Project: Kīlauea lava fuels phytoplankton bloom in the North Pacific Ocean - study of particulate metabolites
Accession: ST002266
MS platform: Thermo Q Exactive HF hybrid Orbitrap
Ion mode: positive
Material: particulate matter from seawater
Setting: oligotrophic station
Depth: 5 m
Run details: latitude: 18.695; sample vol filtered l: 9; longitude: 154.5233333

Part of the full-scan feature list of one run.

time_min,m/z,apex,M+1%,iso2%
0.62,241.454,1.1e6,-,-
0.62,155.980,1.1e6,-,-
0.62,320.920,1.1e6,-,-
0.62,330.923,1.1e6,-,-
0.62,292.417,1.1e6,-,-
0.62,378.934,1.1e6,-,-
0.62,238.965,1.1e6,-,-
0.62,299.443,1.0e6,-,-
0.62,368.398,1.0e6,-,-
0.62,177.948,9.6e5,-,-
0.62,291.943,9.4e5,-,-
0.62,285.946,9.1e5,-,-
0.62,503.372,8.9e5,-,-
0.62,218.975,1.1e7,-,-
0.62,260.001,3.7e6,-,-
0.62,197.992,3.5e6,-,-
0.62,168.505,1.9e6,-,-
0.62,167.488,1.7e6,-,-
0.62,322.934,1.6e6,-,-
0.62,156.997,1.6e6,-,-
0.62,452.893,1.2e6,-,-
0.62,338.912,1.0e6,-,-
0.63,221.008,1.2e7,12,13
0.63,368.940,7.2e6,23,28
0.63,384.917,3.0e6,-,-
0.63,195.959,2.8e6,-,-
0.63,180.013,2.0e6,-,-
0.63,340.945,1.9e6,-,-
0.63,363.961,1.2e6,-,-
0.63,164.921,2.3e7,-,-
0.63,229.958,1.8e7,11,11
0.63,142.939,1.6e7,-,-
0.63,330.863,8.3e6,-,-
0.63,245.936,7.4e6,-,-
0.63,303.902,6.0e6,-,-
0.63,390.922,5.4e6,-,-
0.63,367.906,5.2e6,-,-
0.63,365.873,2.7e6,-,-
0.63,222.920,2.7e6,-,-
0.63,406.899,2.4e6,-,-
0.63,510.859,2.3e6,45,-
0.63,206.942,2.0e6,-,-
0.63,236.072,1.7e6,-,-
0.63,487.843,1.5e6,-,-
0.63,224.979,1.3e6,-,-
0.63,204.909,1.2e6,-,-
0.63,299.931,1.1e6,-,-
0.63,166.916,9.1e5,-,-
0.64,316.978,9.0e6,22,25
0.64,332.955,3.2e6,-,-
0.64,293.962,2.5e6,-,-
0.64,309.939,1.5e6,-,-
0.64,141.006,2.1e7,-,-
0.64,159.017,1.6e7,4,46
0.64,182.033,1.6e7,5,48
0.64,143.004,9.6e6,-,-
0.64,251.940,6.9e6,-,-
0.64,228.924,5.8e6,-,-
0.64,136.001,3.4e6,-,-
0.64,315.944,2.2e6,-,-
0.64,160.018,2.1e6,-,-
0.64,137.998,1.4e6,-,-
0.64,267.918,1.3e6,-,-
0.65,234.826,9.3e5,-,-
0.68,141.006,7.6e6,11,36
0.68,292.785,7.0e6,12,71
0.68,159.017,6.6e6,15,47
0.68,182.033,6.1e6,13,40
0.68,350.743,6.0e6,13,84
0.68,290.788,4.0e6,12,-
0.68,408.702,3.5e6,11,96
0.68,526.617,3.0e6,-,-
0.68,348.746,2.9e6,13,-
0.68,468.658,2.9e6,11,70
0.68,354.738,2.5e6,-,-
0.68,528.614,2.4e6,-,-
0.68,412.696,2.2e6,-,-
0.68,664.528,2.1e6,-,-
0.68,117.991,2.1e6,-,-
0.68,296.779,1.8e6,-,-
0.68,584.575,1.8e6,-,-
0.68,176.868,1.7e6,-,-
0.68,702.489,1.5e6,-,-
0.68,586.572,1.4e6,-,-
0.68,784.439,1.4e6,-,-
0.68,250.804,1.4e6,-,-
0.68,700.492,1.4e6,-,-
0.68,406.705,1.3e6,-,-
0.68,136.001,1.3e6,-,-
0.68,530.611,1.3e6,-,-
0.68,642.534,1.3e6,-,-
0.68,704.487,1.1e6,-,-
0.68,644.531,1.1e6,-,-
0.68,582.578,1.1e6,-,-
0.68,248.807,1.1e6,-,-
0.68,724.484,1.0e6,-,-
0.68,722.487,9.8e5,-,-
0.68,542.593,9.7e5,-,-
0.68,391.718,9.2e5,-,-
0.68,426.677,9.1e5,-,-
0.68,484.635,9.0e5,-,-
0.68,472.652,8.9e5,-,-
0.69,151.035,3.2e7,5,15
0.69,256.821,3.1e7,-,-
0.69,254.824,2.5e7,-,-
0.69,314.779,1.7e7,-,-
0.69,258.818,1.5e7,-,-
0.69,372.738,1.4e7,-,-
0.69,196.865,1.4e7,-,-
0.69,198.862,1.3e7,-,-
0.69,138.906,1.3e7,-,-
0.69,128.019,1.2e7,13,14
0.69,316.776,1.2e7,-,-
0.69,312.782,1.1e7,-,-
0.69,374.735,1.1e7,-,-
0.69,430.697,1.1e7,-,-
0.69,432.694,1.0e7,-,-
0.69,370.741,7.1e6,-,-
0.69,490.652,6.7e6,-,-
0.69,488.655,6.3e6,-,-
0.69,434.691,5.3e6,-,-
0.69,428.700,4.7e6,-,-
0.69,548.611,4.7e6,-,-
0.69,376.732,4.6e6,-,-
0.69,200.859,4.3e6,-,-
0.69,492.649,4.2e6,-,-
0.69,110.009,3.9e6,13,13
0.69,234.826,3.8e6,12,52
0.69,606.570,3.7e6,-,-
0.69,318.773,3.6e6,-,-
0.69,550.608,3.6e6,-,-
0.69,546.614,3.5e6,-,-
0.69,272.795,3.3e6,-,-
0.69,260.815,3.2e6,-,-
0.69,608.567,3.0e6,-,-
0.69,604.573,2.6e6,-,-
0.69,169.046,2.5e6,-,-
0.69,232.829,2.4e6,-,-
0.69,270.798,2.3e6,-,-
0.69,466.661,2.3e6,-,-
0.69,524.620,2.2e6,-,-
0.69,275.853,2.2e6,-,-
0.69,486.658,2.2e6,-,-
0.69,330.753,2.2e6,-,-
0.69,388.712,2.1e6,-,-
0.69,192.062,1.9e6,-,-
0.69,174.871,1.9e6,-,-
0.69,782.442,1.8e6,-,-
0.69,666.525,1.8e6,-,-
0.69,390.709,1.8e6,-,-
0.69,446.671,1.7e6,-,-
0.69,780.445,1.7e6,-,-
0.69,448.668,1.7e6,-,-
0.69,436.688,1.7e6,-,-
0.69,217.894,1.6e6,-,-
0.69,494.646,1.6e6,-,-
0.69,146.030,1.6e6,-,-
0.69,610.564,1.6e6,-,-
0.69,274.792,1.6e6,-,-
0.69,552.605,1.5e6,-,-
0.69,215.897,1.5e6,-,-
0.69,273.856,1.4e6,-,-
0.69,332.750,1.4e6,-,-
0.69,594.604,1.4e6,-,-
0.69,668.522,1.3e6,-,-
0.69,328.756,1.3e6,-,-
0.69,308.763,1.3e6,-,-
0.69,506.627,1.3e6,-,-
0.69,200.962,1.2e6,-,-
0.69,142.901,1.2e6,-,-
0.69,157.939,1.2e6,-,-
0.69,504.630,1.2e6,-,-
0.69,175.949,1.2e6,-,-
0.69,277.850,1.2e6,-,-
0.69,544.617,1.2e6,-,-
0.69,386.715,1.1e6,-,-
0.69,564.586,1.1e6,-,-
0.69,662.531,1.1e6,-,-
0.69,622.545,1.1e6,-,-
0.69,652.563,1.0e6,-,-
0.69,214.836,1.0e6,-,-
0.69,378.729,1.0e6,-,-
0.69,654.560,1.0e6,-,-
0.69,450.665,9.8e5,-,-
0.69,159.936,9.5e5,-,-
0.69,392.706,9.5e5,-,-
0.69,508.624,8.9e5,-,-
0.69,140.903,8.5e6,-,-
0.69,96.922,6.3e6,-,-
0.69,442.723,5.4e6,-,-
0.69,302.814,5.0e6,9,50
0.69,360.772,4.0e6,11,86
0.69,498.684,4.0e6,-,-
0.69,500.681,3.9e6,-,-
0.69,300.817,3.3e6,-,-
0.69,558.640,3.2e6,-,-
0.69,418.731,3.2e6,-,-
0.69,556.643,2.8e6,-,-
0.69,242.858,2.6e6,-,-
0.69,358.775,2.6e6,-,-
0.69,420.728,2.5e6,-,-
0.69,98.919,2.2e6,-,-
0.69,478.687,2.1e6,-,-
0.69,502.678,2.1e6,-,-
0.69,476.690,2.1e6,-,-
0.69,616.599,2.0e6,-,-
0.69,560.637,1.9e6,-,-
0.69,536.646,1.8e6,-,-
0.69,496.687,1.7e6,-,-
0.69,614.601,1.7e6,-,-
0.69,534.648,1.6e6,-,-
0.69,674.557,1.5e6,-,-
0.69,184.899,1.5e6,-,-
0.69,618.595,1.4e6,-,-
0.69,416.734,1.4e6,-,-
0.69,480.684,1.4e6,-,-
0.69,422.725,1.3e6,-,-
0.69,538.643,1.3e6,-,-
0.69,596.601,1.3e6,-,-
0.69,592.607,1.1e6,-,-
0.69,126.895,1.1e6,-,-
0.69,124.897,1.1e6,-,-
0.69,456.700,1.1e6,-,-
0.69,676.554,1.1e6,-,-
0.69,167.967,1.1e6,-,-
0.69,364.767,1.1e6,-,-
0.69,554.646,1.1e6,-,-
0.69,792.471,9.9e5,-,-
0.69,212.839,9.9e5,-,-
0.69,400.738,9.8e5,-,-
0.69,732.516,9.7e5,-,-
0.69,734.513,9.7e5,-,-
0.69,242.000,9.1e5,-,-
0.69,672.560,8.8e5,-,-
0.70,208.891,1.3e7,-,-
0.70,264.852,1.2e7,-,-
0.70,266.849,1.2e7,-,-
0.70,324.808,9.8e6,-,-
0.70,382.767,8.9e6,-,-
0.70,322.811,7.6e6,-,-
0.70,440.726,6.0e6,-,-
0.70,380.770,5.8e6,-,-
0.70,384.764,5.7e6,-,-
0.70,326.805,5.1e6,-,-
0.70,268.847,3.7e6,-,-
0.70,438.728,3.2e6,-,-
0.70,244.855,2.6e6,-,-
0.70,428.760,2.2e6,-,-
0.70,444.720,2.0e6,-,-
0.70,386.761,1.9e6,-,-
0.70,486.719,1.7e6,-,-
0.70,488.716,1.7e6,-,-
0.70,430.757,1.6e6,-,-
0.70,426.763,1.4e6,-,-
0.70,544.677,1.3e6,-,-
0.70,340.782,1.3e6,-,-
0.70,398.741,1.2e6,-,-
0.70,280.826,1.1e6,-,-
0.70,604.633,1.1e6,-,-
0.70,186.897,1.0e6,-,-
0.70,282.823,1.0e6,-,-
0.70,684.586,1.0e6,-,-
0.70,246.852,1.0e6,-,-
0.70,328.802,9.6e5,-,-
0.70,628.624,9.6e5,-,-
0.70,662.592,9.3e5,-,-
0.70,376.750,9.1e5,-,-
0.70,338.785,9.0e5,-,-
0.71,216.923,2.5e7,-,-
0.71,206.894,1.9e7,-,-
0.71,218.920,8.4e6,-,-
0.71,392.796,6.3e6,-,-
0.71,90.977,6.2e6,-,-
0.71,334.837,4.9e6,-,-
0.71,390.798,4.8e6,-,-
0.71,274.881,4.8e6,-,-
0.71,332.840,4.7e6,-,-
0.71,450.754,4.2e6,-,-
0.71,252.887,3.2e6,-,-
0.71,508.713,3.0e6,-,-
0.71,394.793,3.0e6,-,-
0.71,452.751,2.9e6,-,-
0.71,400.827,2.9e6,-,-
0.71,312.842,2.8e6,-,-
0.71,276.878,2.8e6,-,-
0.71,402.824,2.7e6,-,-
0.71,370.801,2.7e6,-,-
0.71,448.757,2.7e6,-,-
0.71,310.845,2.7e6,-,-
0.71,510.710,2.4e6,-,-
0.71,148.935,2.2e6,-,-
0.71,566.672,2.2e6,-,-
0.71,568.669,2.1e6,-,-
0.71,368.804,1.9e6,-,-
0.71,210.888,1.9e6,-,-
0.71,458.786,1.8e6,-,-
0.71,380.830,1.7e6,-,-
0.71,320.874,1.7e6,-,-
0.71,222.868,1.7e6,-,-
0.71,506.716,1.7e6,-,-
0.71,322.871,1.6e6,-,-
0.71,626.627,1.5e6,-,-
0.71,438.789,1.5e6,-,-
0.71,204.957,1.5e6,-,-
0.71,496.747,1.4e6,-,-
0.71,278.893,1.3e6,-,-
0.71,546.674,1.2e6,-,-
0.71,578.698,1.2e6,-,-
0.71,624.630,1.2e6,-,-
0.71,516.745,1.1e6,-,-
0.71,570.666,1.1e6,-,-
0.71,554.706,1.1e6,-,-
0.71,512.707,1.1e6,-,-
0.71,634.659,1.1e6,-,-
0.71,564.675,1.0e6,-,-
0.71,224.865,1.0e6,-,-
0.71,636.656,1.0e6,-,-
0.71,408.770,9.9e5,-,-
0.71,326.823,9.8e5,-,-
0.71,484.721,9.7e5,-,-
0.71,328.820,9.3e5,-,-
0.71,614.662,8.9e5,-,-
0.71,268.864,8.8e5,-,-
0.71,140.068,3.6e7,5,-
0.71,156.042,1.6e7,-,-
0.71,236.072,4.9e6,10,-
0.71,226.951,4.8e6,-,-
0.71,158.964,3.6e6,-,-
0.71,262.916,2.9e6,-,-
0.71,342.869,2.7e6,-,-
0.71,460.783,2.4e6,-,-
0.71,157.029,2.3e6,-,-
0.71,518.742,2.0e6,-,-
0.71,576.701,1.6e6,-,-
0.71,137.063,1.6e6,-,-
0.71,344.866,1.5e6,-,-
0.71,378.833,1.5e6,-,-
0.71,336.834,1.5e6,-,-
0.71,184.094,1.4e6,-,-
0.71,232.897,1.3e6,-,-
0.71,520.739,1.3e6,-,-
0.71,436.792,1.2e6,-,-
0.71,410.856,1.2e6,-,-
0.71,284.910,1.1e6,-,-
0.71,462.780,1.1e6,-,-
0.71,194.928,1.1e6,-,-
0.71,498.744,1.0e6,-,-
0.71,468.815,9.7e5,-,-
0.71,528.771,9.5e5,-,-
0.71,586.729,9.4e5,-,-
0.71,330.903,9.2e5,-,-
0.71,272.944,9.0e5,-,-
0.71,612.665,9.0e5,-,-
0.71,388.862,8.9e5,-,-
0.72,104.107,2.9e7,5,-
0.72,154.084,3.8e6,-,-
0.72,135.047,8.3e7,5,4
0.72,132.102,3.0e7,6,-
0.72,269.125,4.7e6,-,-
0.72,121.068,2.1e6,-,-
0.72,122.071,1.3e6,-,-
0.73,98.058,7.0e6,-,-
0.73,152.036,4.2e6,10,-
0.73,193.053,9.7e5,-,-
0.73,179.074,1.2e7,8,4
0.73,151.144,7.2e6,-,-
0.73,176.128,2.5e6,-,-
0.74,162.112,4.3e6,8,-
0.74,282.835,9.8e5,-,-
0.74,118.086,4.6e7,5,-
0.74,126.137,2.6e6,-,-
0.74,165.058,2.3e6,-,-
0.74,222.879,2.2e6,-,-
0.74,280.838,1.6e6,-,-
0.74,526.617,1.3e6,-,-
0.74,143.082,1.3e6,-,-
0.74,340.793,9.7e5,-,-
0.74,145.061,9.5e5,-,-
0.75,164.921,8.2e6,-,-
0.75,143.997,2.8e6,-,-
0.75,179.005,1.9e6,-,-
0.75,134.081,1.3e6,-,-
0.75,147.047,1.2e6,-,-
0.75,338.796,9.5e5,-,-
0.76,146.118,1.9e7,8,-
0.76,246.955,9.8e5,-,-
0.76,206.139,2.5e6,-,-
0.76,353.056,2.4e6,-,-
0.76,245.113,1.8e6,-,-
0.77,123.041,2.6e7,13,15
0.77,144.102,8.8e6,8,-
0.77,94.046,7.3e6,-,-
0.77,141.051,6.6e6,5,16
0.77,125.986,5.0e6,-,-
0.77,164.067,4.5e6,6,13
0.77,100.025,4.4e6,13,19
0.77,375.038,1.8e6,-,-
0.77,90.526,1.4e6,-,-
0.77,95.044,1.4e6,-,-
0.77,246.097,1.2e6,-,-
